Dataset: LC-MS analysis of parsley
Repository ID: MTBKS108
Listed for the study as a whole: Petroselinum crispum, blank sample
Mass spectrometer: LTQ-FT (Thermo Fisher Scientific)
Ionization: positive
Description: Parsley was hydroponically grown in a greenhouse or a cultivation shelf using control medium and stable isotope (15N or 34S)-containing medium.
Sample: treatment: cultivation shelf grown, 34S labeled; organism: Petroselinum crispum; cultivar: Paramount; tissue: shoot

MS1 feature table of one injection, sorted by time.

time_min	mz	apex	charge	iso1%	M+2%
100.70	738.4785	1.5e5	-	-	-
100.70	635.4164	8.5e4	-	-	-
100.70	421.2001	6.4e4	-	-	-
100.70	763.4215	4.7e4	-	-	-
100.70	667.6014	3.5e4	-	-	-
100.70	716.4312	3.3e4	-	-	-
100.70	516.9734	3.2e4	-	-	-
100.70	699.5081	2.7e4	-	-	-
100.70	613.6926	2.3e4	-	-	-
100.70	249.2055	2.1e4	-	-	-
100.76	407.2790	1.8e5	-	-	-
100.76	614.4833	5.5e4	-	-	-
100.76	565.1536	5.2e4	-	-	-
100.76	657.5740	3.4e4	-	-	-
100.76	855.5448	3.2e4	-	-	-
100.85	431.3514	6.7e4	-	-	-
100.85	640.2884	5.1e4	-	-	-
100.85	681.1642	3.9e4	-	-	-
100.85	614.7398	3.8e4	-	-	-
100.85	657.5628	2.2e4	-	-	-
100.92	591.3878	1.1e5	-	-	-
100.92	843.0968	5.1e4	-	-	-
100.92	798.5397	5.1e4	-	-	-
100.92	570.4578	5.0e4	-	-	-
100.92	585.4189	3.7e4	-	-	-
100.92	603.4228	2.4e4	-	-	-
101.00	968.5966	7.9e4	-	-	-
101.00	964.8243	6.5e4	-	-	-
101.00	520.7146	3.2e4	-	-	-
101.00	655.3716	2.8e4	-	-	-
101.00	518.4624	2.5e4	-	-	-
101.08	547.3604	1.5e5	-	-	-
101.08	540.4503	2.6e4	-	-	-
101.08	966.1129	2.5e4	-	-	-
101.15	205.1951	5.5e4	-	-	-
101.15	625.2614	5.1e4	-	-	-
101.15	736.5383	4.0e4	-	-	-
101.15	368.5891	3.1e4	-	-	-
101.22	280.2634	1.8e5	-	-	-
101.22	565.4062	5.2e4	1	37	-
101.22	487.3603	4.8e4	-	-	-
101.28	561.1969	4.7e4	-	-	-
101.28	597.4196	4.0e4	-	-	-
101.34	623.2479	2.1e5	-	-	-
101.34	785.4788	1.0e5	-	-	-
101.34	443.2208	7.4e4	-	-	-
101.34	562.9521	5.7e4	-	-	-
101.34	1125.8831	4.3e4	-	-	-
101.34	599.5003	2.5e4	-	-	-
101.34	518.0891	2.4e4	-	-	-
101.41	913.7072	2.1e5	1	69	-
101.41	643.5867	2.0e5	1	46	15
101.41	203.1792	1.0e5	-	-	-
101.41	614.3243	9.6e4	-	-	-
101.41	833.6262	8.9e4	-	-	-
101.41	657.5662	6.0e4	-	-	-
101.41	519.2116	6.0e4	-	-	-
101.41	967.4171	5.6e4	-	-	-
101.41	733.5173	4.6e4	-	-	-
101.41	518.4662	3.2e4	-	-	-
101.47	640.5641	1.4e5	1	49	-
101.47	639.5556	1.4e5	-	-	-
101.47	851.6341	1.1e5	1	63	-
101.47	951.8436	1.0e5	1	79	74
101.47	1286.1816	7.3e4	1	121	-
101.47	634.4168	6.8e4	-	-	-
101.47	538.3650	5.1e4	-	-	-
101.47	481.1336	3.8e4	-	-	-
101.47	632.4507	3.6e4	-	-	-
101.47	867.6228	2.7e4	-	-	-
101.54	796.5184	1.0e5	-	-	-
101.54	609.2711	5.8e4	-	-	-
101.54	967.6155	5.3e4	-	-	-
101.54	425.3100	3.2e4	-	-	-
101.54	610.5727	2.9e4	-	-	-
101.54	869.6514	2.9e4	-	-	-
101.60	336.3260	1.4e5	-	-	-
101.60	834.6332	5.6e4	-	-	-
101.60	581.3964	5.2e4	-	-	-
101.60	824.5623	5.1e4	-	-	-
101.60	966.5996	4.7e4	-	-	-
101.60	548.3645	4.3e4	-	-	-
101.60	582.4044	3.8e4	-	-	-
101.67	824.5528	8.4e4	-	-	-
101.67	526.4337	6.4e4	-	-	-
101.67	681.1702	3.1e4	-	-	-
101.75	1088.6376	1.7e5	-	-	-
101.75	797.5273	5.5e4	-	-	-
101.75	817.4504	4.1e4	-	-	-
101.81	503.3353	1.6e5	1	26	-
101.81	911.4920	1.5e5	-	-	-
101.81	482.4057	7.1e4	-	-	-
101.81	716.4397	4.9e4	-	-	-
101.81	510.4375	3.0e4	-	-	-
101.86	300.2895	3.3e4	-	-	-
101.90	727.4786	2.0e5	1	38	-
101.90	565.1558	4.4e4	-	-	-
101.90	545.4191	3.9e4	-	-	-
101.90	734.5297	3.3e4	-	-	-
101.94	736.5285	4.2e4	-	-	-
